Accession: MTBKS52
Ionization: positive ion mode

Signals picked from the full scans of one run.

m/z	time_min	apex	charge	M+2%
588.522	15.24	3.1e1	-	-
506.441	15.24	2.4e1	-	-
541.505	15.24	1.7e1	-	-
743.471	15.24	1.5e1	-	-
629.548	15.24	1.5e1	-	-
244.879	15.24	1.4e1	-	-
482.439	15.25	3.3e1	-	-
660.595	15.25	3.2e1	-	-
584.562	15.25	2.0e1	-	-
530.428	15.25	1.9e1	-	-
675.626	15.25	1.4e1	-	-
449.244	15.25	1.2e1	-	-
508.453	15.25	4.0e1	-	-
512.477	15.25	3.2e1	-	-
644.561	15.25	2.6e1	-	-
656.565	15.25	2.6e1	-	-
625.575	15.25	2.5e1	-	-
671.589	15.25	1.3e1	-	-
522.469	15.26	4.8e1	-	-
594.552	15.26	3.9e1	-	-
137.970	15.26	1.4e1	-	-
182.962	15.27	5.9e1	-	-
145.957	15.27	5.0e1	-	-
614.518	15.27	2.7e1	-	-
609.566	15.27	2.6e1	-	-
472.304	15.27	2.6e1	-	-
100.963	15.27	2.5e1	-	-
767.404	15.27	1.5e1	-	-
485.471	15.27	8.1e0	-	-
471.308	15.28	5.5e1	-	-
540.505	15.28	4.5e1	-	-
637.596	15.28	2.4e1	-	-
600.498	15.28	2.3e1	-	-
508.233	15.28	2.3e1	-	-
684.595	15.28	1.8e1	-	-
663.605	15.28	1.7e1	-	-
145.962	15.29	5.1e1	-	-
576.508	15.29	4.7e1	-	-
927.176	15.29	2.2e1	-	-
591.526	15.29	2.2e1	-	-
